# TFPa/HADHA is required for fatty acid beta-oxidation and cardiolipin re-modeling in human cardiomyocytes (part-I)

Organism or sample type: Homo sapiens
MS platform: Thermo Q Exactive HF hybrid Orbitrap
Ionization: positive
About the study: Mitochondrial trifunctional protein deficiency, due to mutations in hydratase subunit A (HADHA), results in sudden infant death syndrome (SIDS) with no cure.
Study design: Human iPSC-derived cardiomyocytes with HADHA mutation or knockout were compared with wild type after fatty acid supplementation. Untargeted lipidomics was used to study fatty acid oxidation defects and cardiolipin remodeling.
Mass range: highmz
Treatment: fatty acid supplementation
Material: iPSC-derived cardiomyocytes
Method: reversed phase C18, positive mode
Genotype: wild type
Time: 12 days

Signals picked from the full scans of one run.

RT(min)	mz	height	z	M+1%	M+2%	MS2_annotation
5.33	1590.1093	7.3e6	1	88	49
5.33	1570.1783	5.2e6	1	105	52
5.33	1506.0825	4.1e6	1	94	-
5.33	1503.1564	2.2e6	1	129	-
5.33	1490.1150	1.8e6	1	85	-
5.33	1586.1539	1.5e6	1	92	47
5.33	1615.1135	1.2e6	1	105	60
5.33	1526.0926	1.1e6	-	-	-
5.33	1524.0652	6.5e5	-	-	-
5.33	1495.5910	6.1e5	-	-	-
5.33	1870.3610	5.8e5	1	94	27
5.33	1870.8666	5.6e5	1	72	-
5.33	1873.8630	4.0e5	-	-	-
5.33	1542.0930	3.8e5	1	102	-
5.33	1889.8437	3.8e5	-	-	-
5.33	1877.8439	3.6e5	1	132	84
5.33	1612.0880	3.6e5	-	-	-
5.33	1503.5765	3.6e5	2	282	-
5.33	1881.8556	3.4e5	1	70	-
5.33	1609.1254	2.8e5	-	-	-
5.34	1514.5764	3.0e5	2	116	-
5.34	1882.3601	2.9e5	-	-	-
5.35	1884.3749	3.0e5	-	-	-
5.36	1494.1475	9.3e7	1	94	45
5.36	1528.1669	3.8e6	1	95	75
5.36	1596.1949	3.6e6	1	97	53
5.36	1532.0979	3.1e6	1	107	-
5.36	1451.0662	2.0e6	1	38	22
5.36	1516.1326	1.7e6	1	79	98
5.36	1434.0883	1.2e6	1	107	52
5.36	1492.1939	4.9e5	-	-	-
5.36	1891.8908	3.1e5	-	-	-
5.36	1622.1307	2.9e5	-	-	-
5.36	1913.3919	2.7e5	-	-	-
5.36	1510.1215	5.6e7	1	95	47
5.36	1625.1560	7.3e5	1	108	46
5.36	1526.6228	5.2e5	-	-	-
5.36	1905.4021	4.2e5	-	-	-
5.36	1538.6245	3.0e5	-	-	-
5.37	1460.1050	1.3e7	1	86	41
5.37	1542.1425	9.3e6	1	98	-
5.37	1600.1499	6.4e6	1	91	46
5.37	1536.1341	2.7e6	-	-	-
5.37	1531.1603	2.0e6	2	108	-
5.37	1542.6441	1.4e6	-	-	-
5.37	1906.4216	1.0e6	2	129	-
5.37	1548.6264	6.9e5	-	-	-
5.37	1918.9202	5.5e5	2	146	-
5.37	1921.9274	4.8e5	2	324	-
5.37	1917.4163	4.7e5	1	96	-
5.37	1520.6649	3.1e5	-	-	-
5.38	1520.1648	5.8e8	1	93	46
5.38	1519.9337	3.8e6	1	92	47
5.38	1520.3958	3.5e6	1	80	44
5.38	1519.8680	1.3e6	1	93	49
5.38	1522.3500	1.0e6	-	-	-
5.38	1539.6336	6.9e5	2	99	-
5.38	1547.1157	6.1e5	1	128	-
5.38	1895.9375	5.5e5	-	-	-
5.38	1520.7357	5.1e5	-	-	-
5.38	1482.0855	3.4e5	-	-	-
5.38	1595.5417	2.6e5	-	-	-
5.39	1520.4609	1.2e6	-	-	-
5.39	1520.5268	6.4e5	3	192	-
5.39	1899.9447	5.2e5	2	195	-
5.39	1927.9216	3.7e5	-	-	-
5.39	1927.4237	3.7e5	1	37	-
5.40	1520.8027	7.5e5	-	-	-
5.40	1491.1018	5.3e5	-	-	-
5.40	1910.4099	3.9e5	2	316	-
5.40	1924.9303	3.2e5	-	-	-
5.41	1547.6269	8.6e5	-	-	-
5.41	1490.0781	4.1e5	-	-	-
5.42	1550.1337	2.1e7	1	98	53
5.42	1630.1193	5.2e5	-	-	-
5.42	1926.4270	4.7e5	-	-	-
5.42	1929.9180	4.5e5	2	171	-
5.42	1938.3907	4.3e5	-	-	-
5.42	1914.9413	3.7e5	2	160	-
5.42	1955.4389	3.5e5	1	118	-
5.42	1941.9122	3.4e5	-	-	-
5.42	1570.6292	8.3e5	-	-	-
5.42	1926.9211	4.5e5	-	-	-
5.42	1937.9339	3.1e5	-	-	-
5.43	1570.1782	6.0e7	1	98	-
5.43	1528.1311	6.7e6	1	90	46
5.43	1580.1063	2.5e6	1	90	58
5.43	1502.0978	1.5e6	1	101	42
5.43	1515.1480	8.6e5	-	-	-
5.43	1489.1328	5.8e5	-	-	-
5.43	1935.4121	3.5e5	-	-	-
5.43	1435.0669	2.8e5	-	-	-
5.43	1933.9140	2.7e5	1	98	102
5.44	1546.1789	7.0e7	1	95	49
5.44	1541.0977	3.4e6	1	69	34
5.44	1533.1029	2.2e6	1	105	52
5.44	1558.0985	1.7e6	-	-	-
5.44	1519.0939	1.3e6	-	-	-
5.44	1592.1603	1.0e6	1	83	-
5.44	1516.0862	9.0e5	1	56	-
5.44	1477.0875	6.6e5	-	-	-
5.44	1943.9168	4.2e5	1	77	71
5.44	1567.1111	3.6e5	-	-	-
5.44	1947.9124	3.5e5	1	84	52
5.44	1950.4015	3.3e5	1	41	96
5.44	1939.4002	3.3e5	-	-	-
5.44	1945.4124	3.0e5	1	80	108
5.44	1941.4058	2.9e5	-	-	-
5.44	1954.9228	2.6e5	2	136	-
5.44	1632.1319	2.6e5	-	-	-
5.46	1620.1940	8.4e6	1	96	82
5.46	1568.1657	1.5e6	1	91	-
5.46	1583.1144	1.2e6	1	87	-
5.46	1626.1571	5.2e5	1	95	-
5.46	1572.4252	4.0e5	-	-	-
5.46	1498.1255	2.9e5	1	93	-
5.46	1281.8427	2.9e5	-	-	-
5.46	1959.9300	2.6e5	-	-	-
5.46	1493.2007	2.5e5	-	-	-
5.47	1572.1919	4.8e7	1	88	44
5.47	1596.1940	3.5e7	1	98	52
5.47	1537.1421	6.3e6	1	84	40
5.47	1576.1465	3.0e6	1	112	107
5.47	1554.1535	2.8e6	1	89	-
5.47	1559.1178	2.3e6	1	99	-
5.47	1646.2106	1.1e6	1	143	78
5.47	1518.0891	3.4e5	-	-	-
5.47	1970.9274	2.7e5	1	90	-
5.48	1618.1779	8.1e5	1	109	-
5.48	1213.8823	2.8e5	2	82	-
5.48	1594.1797	1.9e6	1	101	-
5.48	1524.1403	7.0e5	1	92	60
5.48	1519.2109	6.7e5	-	-	-
5.48	1588.1555	3.8e5	-	-	-
5.48	1201.3789	2.6e5	2	149	-
5.49	1604.1685	7.6e5	1	74	-
5.51	1346.0955	6.6e5	1	81	39
5.51	1320.0818	3.0e5	1	90	31
5.51	1611.1430	2.8e5	-	-	-
5.51	1607.1102	2.7e5	1	103	-
5.52	1580.1982	2.8e6	1	97	58
5.52	1532.0943	3.7e5	-	-	-
5.52	1543.1372	2.6e5	-	-	-
5.55	1599.2184	2.9e6	1	49	18
5.55	1513.1411	2.4e6	1	51	19
5.55	1478.1189	1.1e6	1	91	40
5.55	1535.1167	9.8e5	-	-	-
5.55	1500.0984	5.6e5	-	-	-
5.55	1468.0715	4.5e5	1	96	-
5.55	1504.1346	4.4e6	1	95	46
5.55	1526.1153	2.0e6	1	93	-
5.55	1444.0743	9.2e5	1	91	45
5.55	1549.0944	5.1e5	-	-	-
5.55	1606.2137	3.7e5	-	-	-
5.55	1279.8266	3.3e5	1	73	37
5.55	1466.0552	2.7e5	1	84	-
5.57	1436.0695	1.7e6	1	86	41
5.57	1458.0530	6.9e5	1	87	40
5.58	1305.8021	2.6e6	1	71	31
5.58	1331.8179	1.6e6	1	73	33
5.58	1283.8206	9.4e5	1	70	33
5.58	1531.1524	7.5e5	1	41	-
5.58	1550.1052	4.4e5	-	-	-
5.58	1456.0752	3.5e5	1	94	-
5.58	1470.0877	3.4e5	1	92	45
5.58	1524.1395	3.4e5	1	98	-
5.58	1530.0529	2.8e5	1	124	-
5.59	1554.1477	5.2e6	1	96	50
5.59	1508.0795	2.3e6	1	90	-
5.59	1578.1443	8.2e5	1	53	-
5.59	1309.8354	6.2e5	1	76	34
5.59	1511.0847	3.4e5	-	-	-
5.60	1533.5822	2.8e5	-	-	-
5.60	1486.0914	8.4e6	1	89	43
5.60	1528.1326	2.4e6	1	98	55
5.60	1580.1618	1.8e6	1	97	47
5.60	1506.0847	1.4e6	1	94	-
5.60	1544.0962	5.1e5	1	91	-
5.60	1917.3579	4.3e5	2	136	-
5.60	1559.5878	3.9e5	-	-	-
5.60	1518.0885	3.1e5	-	-	-
5.60	1589.1634	3.0e5	1	70	-
5.61	1536.1009	6.5e7	1	96	49
5.61	1558.0827	9.1e6	1	99	51
5.61	1520.1039	2.2e6	1	94	52
5.61	1494.0883	1.9e6	1	91	53
5.61	1536.3301	5.2e5	1	98	-
5.61	1608.1170	4.4e5	1	95	73
5.61	1436.1356	3.6e5	1	91	45
5.61	1940.8582	2.6e5	-	-	-
5.63	1512.1031	1.7e7	1	95	47
5.63	1486.1168	5.6e6	1	93	-
5.63	1562.1135	4.6e6	1	92	41
5.63	1489.1037	1.8e6	1	38	11
5.63	1565.1712	1.1e6	1	48	-
5.63	1584.1066	9.3e5	1	109	54
5.63	1941.8568	6.8e5	2	168	-
5.63	1558.5842	6.1e5	-	-	-
5.63	1588.1568	4.3e5	-	-	-
5.63	1535.8660	4.0e5	1	100	-
5.63	1574.0443	3.6e5	1	103	49
5.63	1908.3723	3.4e5	1	74	67
5.63	1907.8705	3.1e5	1	95	76
5.63	1952.8528	3.1e5	2	151	-
5.63	1935.3553	3.1e5	-	-	-
5.63	1940.3598	2.7e5	1	122	-
5.64	1534.0893	2.4e6	-	-	-
5.64	1918.8642	4.7e5	2	180	-
5.64	1929.8599	4.0e5	2	162	-
5.65	1954.8609	3.1e5	2	131	-
5.66	1535.0919	2.5e6	-	-	-
5.66	1357.8339	2.0e6	1	80	35
5.66	1489.1527	1.5e6	-	-	-
5.66	1580.0640	7.9e5	1	105	54
5.66	1335.8517	6.6e5	1	72	28
5.66	1556.0712	4.2e5	1	125	-
5.66	1462.1503	3.8e5	-	-	-
5.66	1531.1722	3.2e5	-	-	-
5.66	1557.5806	2.8e5	-	-	-
5.66	1534.5931	2.6e5	-	-	-
5.67	1510.1151	6.4e5	1	89	-
5.69	1464.1736	1.1e6	1	95	51
5.69	1263.8310	3.2e6	1	74	32	C65H119N2O21+
5.69	1285.8128	1.5e6	1	75	33
5.69	1556.1917	1.2e6	1	92	-
5.69	1440.1747	3.5e5	1	86	34
5.69	1245.8197	3.0e5	1	78	29
5.71	1518.0931	1.1e6	1	100	-
5.71	1532.1999	6.8e5	1	104	40
5.71	1538.1689	6.5e5	1	100	60
5.71	1542.0960	6.4e5	-	-	-
5.71	1259.7974	5.3e5	-	-	-
5.71	1494.1183	5.1e5	1	91	-
5.71	1515.1776	4.2e5	-	-	-
5.71	1606.2171	4.0e5	1	103	-
5.71	1569.1356	3.1e5	1	48	-
5.72	1472.1439	2.1e6	1	93	45
5.73	1504.1116	1.5e7	1	98	47
5.73	1496.1140	4.6e6	1	90	-
5.73	1564.1696	4.3e6	1	97	53
5.73	1520.1149	1.6e6	1	81	-
5.73	1546.1606	1.4e6	1	89	48
5.73	1237.8151	1.1e6	1	67	29	C63H117N2O21+
5.73	1586.1477	8.1e5	1	102	73
5.73	1543.1126	5.8e5	-	-	-
5.73	1514.1480	5.3e5	-	-	-
5.73	1488.1083	4.2e5	1	84	-
5.73	1624.2278	4.2e5	1	101	-
5.73	1467.1938	3.8e5	1	44	19
5.73	1260.8010	3.4e5	1	43	14
5.73	1470.0963	2.8e5	1	105	-
5.73	1989.3671	2.6e5	1	111	77
5.73	1568.1260	2.5e5	-	-	-
5.73	1526.0871	2.3e6	1	103	69
5.73	1522.1478	1.5e6	1	75	-
5.73	1478.0953	1.4e6	1	84	44
5.73	1558.2159	1.0e6	1	90	46
5.73	1491.1718	5.4e5	-	-	-
5.73	1550.0736	3.2e5	1	54	-
5.73	1541.1963	3.2e5	1	50	-
5.73	1526.5947	2.6e5	1	97	39
5.75	1498.1584	4.7e6	1	96	46
5.75	1492.2084	1.1e6	1	81	40
5.75	1594.1441	1.0e6	1	106	55
5.75	1544.1220	4.7e5	1	77	-
5.75	1910.8725	2.6e5	-	-	-
5.75	1548.0724	4.3e5	1	113	-
5.75	1591.1925	4.1e5	1	47	-
5.75	1517.2136	3.0e5	1	48	-
5.76	1530.1228	9.8e5	1	89	42
5.76	1616.1216	3.5e5	1	86	55
5.78	1552.1061	3.2e5	1	95	55
5.78	1525.1811	3.2e5	1	33	8
5.83	1236.9657	1.8e6	1	83	39
5.85	1214.9838	1.2e6	1	82	38
5.85	1342.9293	1.1e6	1	96	47
5.86	1448.0424	3.7e5	1	91	43
5.87	1426.0621	9.3e5	1	90	49
5.87	1494.0902	4.5e5	1	100	109
5.88	1404.0805	2.9e6	1	88	40
5.88	1472.1078	1.2e6	1	84	39
5.88	1499.0593	4.0e5	1	50	-
5.89	1476.0766	1.7e6	1	110	52
5.89	1544.1061	5.8e5	1	97	-
5.89	1612.1640	2.6e5	1	89	54
5.89	1454.0958	1.0e7	1	94	46
5.89	1522.1219	2.4e6	1	92	46
5.89	1590.1845	1.9e6	1	94	51
5.89	1461.1747	7.8e5	1	81	36
5.89	1378.8630	7.1e5	1	45	-
5.89	1501.5905	3.2e5	1	63	28
5.90	1511.1899	2.8e6	1	89	46
5.90	1564.1628	6.7e5	1	95	-
5.90	1355.8769	4.8e5	1	75	34
5.90	1430.0946	4.2e5	1	94	40
5.91	1504.1121	2.2e7	1	95	50
5.91	1537.2121	5.0e5	1	105	61
5.92	1526.5932	3.9e5	1	81	45
5.92	1879.8826	2.6e5	1	93	-
5.93	1526.0909	3.2e6	1	98	52
5.93	1530.1244	2.9e6	1	93	52
5.93	1533.1644	1.1e6	1	74	-
5.93	1377.8596	1.0e6	-	-	-
5.93	1464.1350	5.6e5	1	91	61
5.93	1879.3784	2.6e5	1	80	56
5.93	1514.1519	8.0e6	1	95	47
5.93	1480.1110	3.6e6	1	95	45
5.93	1502.0924	7.5e5	1	95	-
5.93	1552.1037	5.5e5	1	102	64
5.93	1521.2309	5.0e5	1	94	42
5.93	1548.0692	4.3e5	1	111	55
5.93	1351.8452	3.5e5	1	85	24
5.93	1600.2232	2.6e5	1	115	63
5.95	1536.1341	1.9e6	1	94	52
5.95	1540.1693	1.7e6	1	89	45
5.95	1490.1553	7.9e5	1	97	48
5.95	1524.1987	1.4e6	1	94	48
5.95	1562.1488	1.0e6	1	92	-
5.95	1558.1106	5.3e5	1	91	-
5.97	1512.1330	4.8e5	1	92	-
5.97	1584.1275	3.8e5	1	96	37
5.97	1546.1716	3.4e5	1	86	-
5.97	1550.2147	1.6e6	1	93	48
5.97	1534.1147	2.8e5	1	90	-
5.99	1572.1971	6.9e5	1	86	43
6.01	1600.2891	3.7e5	1	64	-
6.01	1621.2647	4.9e5	1	86	46
6.02	1539.1524	7.8e5	-	-	-
6.02	1560.1289	5.1e5	1	90	-
6.02	1598.7183	2.7e5	1	85	-
6.02	1587.7205	2.6e5	2	137	-
6.02	1598.2102	2.8e6	1	96	45
6.02	1204.4052	6.1e5	2	139	-
6.02	1518.1787	5.7e5	1	35	8
6.02	1543.1899	3.1e5	1	53	23
6.04	1576.2287	8.9e6	1	98	50
6.04	1624.2329	3.0e5	1	110	79
6.05	1602.2414	1.2e6	1	100	45
6.05	1584.2017	1.3e6	1	103	57
6.05	1606.1785	1.2e6	1	101	53
6.05	1628.1618	6.6e5	1	106	56
6.06	1558.1838	5.2e5	1	96	37
6.07	1375.8461	5.2e5	1	78	37
6.07	1580.1598	4.8e5	1	98	56
6.07	1593.1745	3.6e5	1	70	-
6.07	1614.1541	3.5e5	1	100	64
6.07	1602.1409	2.9e5	1	81	57
6.08	1566.1562	4.3e5	1	90	47
6.08	1588.1334	4.2e5	1	84	43
6.13	1440.1033	4.3e5	1	90	42
6.13	1462.0853	4.1e5	1	86	44
6.13	1484.0676	3.1e5	1	84	43
6.13	1506.0487	3.3e5	1	88	43
6.16	1205.0411	3.5e5	1	90	39
6.17	1231.0562	5.9e5	1	87	39
6.17	1417.8079	3.4e5	1	75	64
6.17	1338.8712	3.5e6	-	-	-
6.17	1340.8773	4.8e5	1	27	-
6.17	1466.1173	3.4e5	1	100	48
6.17	1488.0982	2.7e5	1	95	-
6.18	1359.8504	2.1e7	1	78	34
6.18	1337.8677	4.7e6	-	-	-
6.18	1339.8742	1.6e6	-	-	-
6.19	1375.8223	2.8e5	1	76	37
6.21	1333.8347	1.2e7	1	76	33
6.21	1492.1331	2.3e6	1	88	45
6.21	1311.8525	2.3e6	1	72	36
6.21	1500.1379	1.9e6	1	92	48
6.21	1514.1148	1.5e6	1	98	50
6.21	1522.1195	1.1e6	1	94	51
6.21	1536.0953	8.5e5	1	103	59
6.21	1544.0994	5.7e5	1	97	57
6.21	1558.0772	5.5e5	1	96	-
6.21	1508.1435	4.3e5	1	87	47
6.21	1566.0797	4.2e5	1	84	44
6.23	1560.0807	3.6e5	-	-	-
6.23	1518.1456	3.3e5	1	80	40
6.23	1540.1246	2.9e5	-	-	-
6.23	1526.1511	2.7e5	1	86	48
6.32	1310.8189	3.4e5	-	-	-
6.33	1265.8518	9.2e5	1	73	29
6.33	1287.8333	8.9e5	1	76	31
6.33	1309.8154	5.0e5	-	-	-
6.37	1560.1780	5.1e5	-	-	-
6.37	1582.1596	4.1e5	1	108	-
6.37	1562.1846	2.7e5	1	39	-
6.38	1561.1812	5.1e5	-	-	-
6.38	1604.1410	3.5e5	1	107	57
6.38	1626.1234	3.0e5	1	100	52
6.51	1347.8533	2.6e5	1	79	37
6.53	1587.2185	6.6e5	1	113	58
6.53	1565.2363	1.2e6	1	104	53
6.55	1626.3637	4.3e6	1	102	56
6.55	1648.3473	3.1e6	1	113	59
6.55	1543.2539	1.0e6	1	94	50
6.55	1242.0058	8.9e5	2	154	-
6.55	1633.2599	3.9e5	1	127	54
6.55	1594.2822	3.8e5	1	71	-
6.55	1611.2758	3.7e5	1	95	54
6.55	1594.7879	3.0e5	1	53	-
